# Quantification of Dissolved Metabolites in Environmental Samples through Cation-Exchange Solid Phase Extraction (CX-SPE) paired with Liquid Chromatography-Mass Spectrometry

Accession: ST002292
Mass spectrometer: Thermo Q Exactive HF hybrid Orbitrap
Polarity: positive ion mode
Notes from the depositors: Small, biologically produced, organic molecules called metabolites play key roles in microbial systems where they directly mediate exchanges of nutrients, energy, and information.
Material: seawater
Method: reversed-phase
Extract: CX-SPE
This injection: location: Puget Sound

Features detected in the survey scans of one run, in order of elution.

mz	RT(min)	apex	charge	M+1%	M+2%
287.124	0.75	1.0e5	-	-	-
160.061	0.75	1.0e5	-	-	-
260.113	0.75	9.4e4	-	-	-
144.102	0.76	4.6e5	-	-	-
138.137	0.76	3.5e5	-	-	-
180.380	0.76	2.3e5	-	-	-
174.113	0.76	2.2e5	-	-	-
243.098	0.76	2.0e5	-	-	-
223.989	0.76	1.9e5	-	-	-
244.093	0.76	1.7e5	-	-	-
210.076	0.76	1.6e5	-	-	-
137.971	0.76	1.6e5	-	-	-
168.066	0.76	1.4e5	-	-	-
356.059	0.76	1.4e5	-	-	-
110.522	0.76	1.3e5	-	-	-
290.135	0.76	1.2e5	-	-	-
137.130	0.76	1.1e5	-	-	-
270.109	0.76	1.0e5	-	-	-
187.108	0.76	4.3e5	-	-	-
175.108	0.76	3.4e5	-	-	-
219.134	0.76	3.3e5	-	-	-
222.675	0.76	3.2e5	-	-	-
186.088	0.76	2.2e5	-	-	-
233.113	0.76	2.1e5	-	-	-
204.123	0.76	2.1e5	-	-	-
200.092	0.76	1.8e5	-	-	-
222.134	0.76	1.5e5	-	-	-
185.056	0.76	1.5e5	-	-	-
288.119	0.76	1.4e5	-	-	-
199.071	0.76	1.3e5	-	-	-
125.096	0.76	1.3e5	-	-	-
153.055	0.76	1.2e5	-	-	-
272.124	0.76	1.2e5	-	-	-
153.066	0.76	1.1e5	-	-	-
227.103	0.76	1.1e5	-	-	-
217.118	0.77	2.9e5	-	-	-
163.133	0.77	2.5e5	-	-	-
91.055	0.77	2.4e5	-	-	-
142.071	0.77	2.4e5	-	-	-
93.138	0.77	2.1e5	-	-	-
